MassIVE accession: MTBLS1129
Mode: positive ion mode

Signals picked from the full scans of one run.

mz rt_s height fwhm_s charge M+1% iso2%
653.071 227 5.1e3 2 - - -
946.295 227 4.7e3 3 - - -
853.867 227 4.6e3 2 - - -
926.077 227 4.3e3 3 - - -
761.578 227 3.5e4 3 1 55 -
768.070 227 2.1e4 2 3 110 -
921.881 227 1.8e4 2 1 12 -
765.736 227 9.2e3 3 - - -
653.358 227 6.2e3 3 - - -
918.886 227 5.5e3 3 - - -
774.561 227 5.2e3 3 - - -
933.759 227 4.6e3 2 2 97 -
918.288 227 5.8e3 3 1 47 -
385.147 228 1.6e4 2 1 17 -
279.096 228 7.5e3 4 - - -
272.933 229 7.5e3 3 - - -
835.441 229 4.5e3 3 - - -
412.283 229 1.5e4 2 - - -
430.294 229 1.1e4 2 - - -
204.174 229 5.3e3 2 - - -
504.264 229 4.8e3 2 - - -
413.281 229 4.9e3 3 - - -
844.252 230 9.6e3 2 - - -
844.048 230 6.4e3 2 - - -
844.448 230 6.4e3 1 - - -
844.650 230 4.5e3 3 - - -
758.567 231 8.9e3 25 - - -
272.936 231 7.9e3 7 - - -
866.476 231 6.6e3 3 - - -
361.200 231 5.7e3 2 - - -
866.869 232 2.0e4 2 - - -
866.668 232 1.6e4 2 1 20 -
867.271 232 1.0e4 3 - - -
874.457 232 5.0e3 3 - - -
867.066 232 1.8e4 3 - - -
867.467 232 6.1e3 3 - - -
279.092 234 7.8e3 20 - - -
759.570 234 4.4e3 11 - - -
760.582 236 1.8e4 23 - - -
399.770 236 7.1e3 19 - - -
782.564 237 7.6e3 19 - - -
784.580 237 5.0e3 4 - - -
786.598 238 8.6e3 25 - - -
721.389 239 5.5e3 3 - - -
177.951 240 5.0e3 4 - - -
662.405 240 4.7e3 1 - - -
272.936 240 7.1e3 4 - - -
757.407 240 5.6e3 5 - - -
672.182 241 6.9e3 2 - - -
673.406 241 5.2e3 2 - - -
673.162 241 4.7e3 2 - - -
542.138 241 4.7e3 2 - - -
101.950 241 8.8e3 89 - - -
231.907 241 8.7e3 8 - - -
280.095 241 5.6e3 1 - - -
683.182 241 7.1e3 2 - - -
551.139 241 6.7e3 2 - - -
684.419 241 5.9e3 2 - - -
559.746 242 7.4e3 2 - - -
560.151 242 6.7e3 2 - - -
560.940 242 6.2e3 2 - - -
560.743 242 4.7e3 1 - - -
569.155 242 4.7e3 2 - - -
568.755 242 1.4e4 2 - - -
567.966 242 9.5e3 2 - - -
559.949 242 8.5e3 2 - - -
706.431 242 7.6e3 2 - - -
567.561 242 7.2e3 2 - - -
704.943 242 6.1e3 2 2 103 -
569.546 242 5.9e3 2 - - -
693.934 242 4.9e3 2 2 116 -
567.764 242 1.0e4 2 - - -
568.953 242 9.9e3 2 - - -
568.552 242 9.5e3 2 - - -
705.191 242 8.7e3 2 2 53 -
569.745 242 7.4e3 2 - - -
706.181 242 5.6e3 3 - - -
565.347 242 4.3e3 2 - - -
577.554 243 1.7e4 2 - - -
577.357 243 1.5e4 2 - - -
576.570 243 1.4e4 2 - - -
577.761 243 1.3e4 2 - - -
586.569 243 1.1e4 2 - - -
716.197 243 1.1e4 2 2 46 -
576.767 243 1.0e4 2 - - -
576.365 243 1.0e4 2 - - -
717.434 243 8.7e3 2 - - -
578.350 243 7.2e3 2 - - -
715.950 243 7.0e3 2 2 121 -
577.958 243 6.2e3 2 - - -
718.687 243 6.1e3 2 - - -
717.186 243 6.0e3 2 2 121 -
948.915 243 5.5e3 2 - - -
576.974 243 5.4e3 2 - - -
574.152 243 4.7e3 2 - - -
573.161 243 4.5e3 1 - - -
585.372 243 1.8e4 2 - - -
586.163 243 1.5e4 2 - - -
585.574 243 1.4e4 2 - - -
585.172 243 1.1e4 2 - - -
587.355 243 1.1e4 2 - - -
727.208 243 1.1e4 2 2 52 -
586.767 243 1.0e4 2 - - -
587.559 243 9.0e3 2 - - -
726.961 243 8.9e3 2 - - -
578.754 243 7.6e3 2 - - -
728.194 243 6.3e3 2 2 138 -
963.597 243 6.0e3 2 - - -
581.965 243 5.5e3 2 - - -
729.688 243 5.2e3 2 - - -
965.243 243 4.5e3 2 3 92 -
728.452 243 1.0e4 3 - - -
595.572 243 9.0e3 2 - - -
587.155 243 8.2e3 2 - - -
978.270 243 7.0e3 2 - - -
585.774 243 6.8e3 2 - - -
582.956 243 4.4e3 2 - - -
729.933 243 4.4e3 2 - - -
595.170 243 2.5e4 2 - - -
595.369 243 1.8e4 2 - - -
594.184 243 1.8e4 2 - - -
594.969 243 1.8e4 3 - - -
596.162 243 1.5e4 2 - - -
594.377 243 1.5e4 2 - - -
593.976 243 1.3e4 2 - - -
738.214 243 1.3e4 2 2 51 -
596.363 243 1.2e4 2 - - -
738.463 243 1.1e4 2 - - -
595.962 243 1.1e4 2 - - -
739.448 243 1.1e4 2 2 49 -
739.202 243 7.2e3 2 2 111 -
594.579 243 7.2e3 2 - - -
231.904 243 5.6e3 4 - - -
740.696 243 5.4e3 2 - - -
591.963 243 4.8e3 2 - - -
597.158 243 4.8e3 2 - - -
596.562 243 4.7e3 2 - - -
603.974 244 2.9e4 2 - - -
602.984 244 2.3e4 2 - - -
603.775 244 2.3e4 2 - - -
604.176 244 2.0e4 2 - - -
603.182 244 1.9e4 2 - - -
604.967 244 1.6e4 2 - - -
749.217 244 1.4e4 2 2 52 -
604.765 244 1.3e4 2 - - -
605.167 244 1.2e4 2 - - -
604.378 244 1.1e4 2 - - -
603.384 244 9.3e3 2 - - -
748.972 244 8.6e3 2 2 135 -
750.206 244 8.4e3 2 2 106 -
600.569 244 6.3e3 2 - - -
992.608 244 6.0e3 2 3 150 -
599.776 244 6.0e3 1 - - -
751.696 244 5.9e3 2 - - -
750.957 244 5.5e3 2 - - -
602.781 244 1.5e4 2 - - -
613.973 244 1.4e4 2 - - -
613.180 244 1.4e4 2 - - -
750.458 244 1.2e4 3 - - -
608.379 244 7.1e3 2 - - -
513.655 244 6.6e3 2 - - -
614.170 244 6.3e3 2 - - -
605.961 244 5.6e3 2 - - -
613.379 244 5.4e3 2 - - -
612.778 244 3.2e4 2 - - -
611.789 244 2.7e4 2 - - -
612.981 244 2.6e4 2 - - -
612.576 244 2.4e4 2 - - -
611.989 244 2.3e4 2 - - -
613.773 244 1.8e4 2 - - -
611.589 244 1.7e4 2 - - -
760.229 244 1.5e4 2 2 47 -
613.571 244 1.3e4 2 - - -
761.462 244 1.3e4 3 2 52 -
612.191 244 1.2e4 2 - - -
761.212 244 9.1e3 2 2 114 -
770.988 244 9.1e3 2 2 150 -
617.184 244 9.0e3 2 - - -
759.976 244 8.7e3 3 - - -
609.377 244 6.8e3 1 - - -
772.969 244 6.1e3 2 - - -
762.947 244 4.9e3 2 - - -
621.583 245 3.8e4 2 1 54 -
462.267 245 3.8e4 3 1 25 8
554.245 245 3.5e4 3 1 24 -
620.594 245 3.4e4 2 - - -
621.787 245 3.1e4 2 - - -
620.796 245 3.0e4 2 - - -
621.388 245 2.7e4 2 - - -
771.237 245 1.7e4 2 - - -
622.778 245 1.6e4 2 - - -
622.378 245 1.6e4 2 - - -
772.477 245 1.4e4 2 - - -
621.983 245 1.4e4 2 - - -
480.278 245 1.2e4 3 - - -
772.215 245 1.2e4 2 2 99 -
538.274 245 9.2e3 2 - - -
622.981 245 9.0e3 2 - - -
521.821 245 8.9e3 2 3 52 -
618.180 245 7.8e3 2 - - -
771.737 245 7.7e3 2 - - -
773.704 245 7.5e3 2 - - -
518.155 245 6.4e3 2 - - -
522.645 245 5.8e3 1 - - -
761.593 245 5.1e3 5 - - -
622.185 245 4.6e3 1 - - -
630.388 245 3.9e4 2 1 53 -
629.400 245 3.3e4 2 - - -
629.598 245 3.0e4 2 - - -
630.588 245 3.0e4 2 - - -
630.193 245 2.8e4 2 - - -
629.197 245 2.2e4 2 - - -
620.390 245 1.9e4 2 - - -
782.241 245 1.8e4 2 - - -
630.791 245 1.8e4 2 - - -
631.582 245 1.7e4 2 - - -
528.330 245 1.6e4 2 3 56 -
629.802 245 1.6e4 2 - - -
631.181 245 1.4e4 3 - - -
783.479 245 1.4e4 2 2 49 -
529.159 245 1.3e4 2 - - -
783.227 245 1.2e4 2 2 98 -
781.984 245 1.1e4 2 2 152 -
631.786 245 9.2e3 2 - - -
527.509 245 8.8e3 2 - - -
782.738 245 8.1e3 2 - - -
520.990 245 8.0e3 2 - - -
525.491 245 7.5e3 2 - - -
527.671 245 6.6e3 1 - - -
625.783 245 6.4e3 2 - - -
623.359 245 6.1e3 2 - - -
635.366 245 5.6e3 2 - - -
630.984 245 5.6e3 2 - - -
784.962 245 5.3e3 2 - - -
639.195 245 4.0e4 2 - - -
638.203 245 3.7e4 2 - - -
638.405 245 3.0e4 2 - - -
535.664 245 1.9e4 3 - - -
639.596 245 1.7e4 2 - - -
794.483 245 1.7e4 2 - - -
535.012 245 1.2e4 2 - - -
528.989 245 1.1e4 2 3 79 -
537.321 245 1.0e4 2 - - -
625.989 245 9.7e3 2 - - -
532.660 245 9.0e3 2 2 62 -
532.834 245 8.6e3 2 3 65 -
529.985 245 8.5e3 1 - - -
532.013 245 7.4e3 2 - - -
794.988 245 7.4e3 1 - - -
638.803 245 6.1e3 2 - - -
639.795 245 6.1e3 1 - - -
639.401 246 3.1e4 2 - - -
638.996 246 2.5e4 2 - - -
640.186 246 2.4e4 2 - - -
543.005 246 2.2e4 3 - - -
638.004 246 2.0e4 2 - - -
535.673 246 2.0e4 3 - - -
793.247 246 1.9e4 2 - - -
638.604 246 1.7e4 2 - - -
639.989 246 1.6e4 2 - - -
536.498 246 1.6e4 2 - - -
647.408 246 1.6e4 2 - - -
535.502 246 1.3e4 2 3 120 -
794.736 246 1.2e4 2 - - -
536.327 246 1.2e4 2 3 115 -
792.993 246 1.1e4 2 2 131 -
543.344 246 1.0e4 2 - - -
528.160 246 9.6e3 3 3 119 -
537.156 246 8.9e3 2 - - -
635.783 246 8.1e3 2 - - -
640.591 246 8.0e3 2 - - -
806.727 246 7.9e3 1 - - -
648.601 246 7.4e3 1 - - -
530.149 246 6.7e3 2 - - -
640.971 246 6.3e3 1 - - -
795.471 246 6.3e3 1 - - -
533.658 246 6.3e3 2 - - -
641.368 246 5.9e3 1 - - -
535.178 246 5.4e3 1 - - -
629.989 246 4.7e3 2 - - -
647.999 246 3.9e4 2 1 60 -
647.008 246 3.6e4 2 - - -
647.209 246 3.2e4 2 - - -
648.201 246 3.0e4 2 - - -
647.801 246 2.8e4 2 - - -
646.810 246 2.0e4 2 - - -
804.251 246 1.9e4 2 2 49 -
543.832 246 1.9e4 2 3 56 -
542.838 246 1.9e4 2 3 107 -
543.668 246 1.8e4 2 3 74 -
649.196 246 1.7e4 2 - - -
648.399 246 1.7e4 3 1 50 -
640.391 246 1.7e4 2 - - -
805.493 246 1.6e4 2 - - -
648.795 246 1.5e4 2 - - -
542.181 246 1.4e4 2 3 58 -
540.166 246 1.2e4 2 - - -
804.000 246 1.2e4 2 2 126 -
805.240 246 1.2e4 3 2 119 -
544.660 246 1.0e4 2 1 43 -
542.019 246 1.0e4 2 3 85 -
643.600 246 9.9e3 1 - - -
539.514 246 9.2e3 1 - - -
806.982 246 8.0e3 2 - - -
647.607 246 7.9e3 2 - - -
793.745 246 7.7e3 2 - - -
544.490 246 7.2e3 2 - - -
649.974 246 7.2e3 1 - - -
652.608 246 6.8e3 2 - - -
541.162 246 6.8e3 2 - - -
643.800 246 6.5e3 1 - - -
655.817 246 3.7e4 2 - - -
550.345 246 3.2e4 2 - - -
657.003 246 3.0e4 2 1 59 -
656.018 246 3.0e4 2 - - -
656.604 246 2.5e4 2 1 67 -
657.800 246 2.3e4 2 - - -
550.176 246 2.3e4 2 3 112 -
551.169 246 2.2e4 2 - - -
655.614 246 1.9e4 2 - - -
815.258 246 1.9e4 2 2 53 -
549.525 246 1.8e4 2 2 37 -
657.211 246 1.8e4 1 - - -
816.497 246 1.7e4 2 2 51 -
549.687 246 1.7e4 2 - - -
815.508 246 1.6e4 2 - - -
656.217 246 1.5e4 2 - - -
550.676 246 1.5e4 2 - - -
546.679 246 1.1e4 2 - - -
552.001 246 1.0e4 2 - - -
552.166 246 1.0e4 2 - - -
817.736 246 8.9e3 1 - - -
549.348 246 8.8e3 1 - - -
658.202 246 8.6e3 2 - - -
657.402 246 7.6e3 2 - - -
656.414 246 6.1e3 2 - - -
546.518 246 6.0e3 2 3 109 -
547.164 246 5.2e3 2 - - -
658.980 246 5.1e3 1 - - -
665.813 247 3.6e4 2 - - -
664.621 247 3.5e4 2 - - -
557.681 247 3.3e4 2 2 34 -
557.849 247 2.8e4 2 - - -
665.411 247 2.6e4 2 - - -
558.510 247 2.6e4 2 - - -
666.604 247 2.4e4 2 - - -
666.805 247 2.1e4 2 - - -
826.265 247 2.1e4 2 2 51 -
826.514 247 2.0e4 2 - - -
664.417 247 1.9e4 2 - - -
827.502 247 1.8e4 2 - - -
556.855 247 1.7e4 2 3 70 -
666.012 247 1.6e4 2 - - -
551.002 247 1.5e4 2 3 108 -
666.405 247 1.4e4 2 - - -
556.687 247 1.3e4 2 3 150 -
558.843 247 1.2e4 2 3 115 -
816.249 247 1.2e4 2 2 139 -
554.842 247 1.1e4 2 3 78 -
554.022 247 1.1e4 2 - - -
559.335 247 1.1e4 2 - - -
554.671 247 1.0e4 2 2 86 -
837.016 247 1.0e4 2 2 161 -
826.009 247 1.0e4 2 - - -
667.588 247 9.9e3 2 - - -
828.743 247 9.7e3 2 - - -
667.006 247 9.6e3 2 - - -
547.339 247 9.4e3 2 3 131 -
667.387 247 8.5e3 2 - - -
671.013 247 7.3e3 2 - - -
665.216 247 7.0e3 2 - - -
568.181 247 6.7e3 3 - - -
548.332 247 6.6e3 2 - - -
658.580 247 6.3e3 2 - - -
560.672 247 5.7e3 2 - - -
642.192 247 5.5e3 2 - - -
670.790 247 5.4e3 1 - - -
669.787 247 5.1e3 2 - - -
674.415 247 4.0e4 2 1 56 -
673.427 247 3.6e4 2 - - -
674.616 247 3.3e4 2 1 51 -
673.627 247 3.1e4 2 - - -
664.820 247 2.9e4 2 - - -
674.216 247 2.6e4 2 1 64 -
564.196 247 2.4e4 2 3 67 -
564.852 247 2.4e4 2 3 157 -
674.819 247 2.2e4 2 - - -
565.678 247 2.2e4 2 3 108 -
837.269 247 1.9e4 2 2 55 -
838.511 247 1.8e4 2 - - -
673.224 247 1.7e4 2 - - -
562.178 247 1.7e4 2 - - -
558.012 247 1.6e4 2 3 115 -
561.528 247 1.5e4 2 - - -
564.030 247 1.4e4 2 3 126 -
565.530 247 1.1e4 2 - - -
555.673 247 1.1e4 2 - - -
566.509 247 1.0e4 2 3 90 -
562.345 247 9.9e3 2 - - -
670.012 247 9.9e3 2 - - -
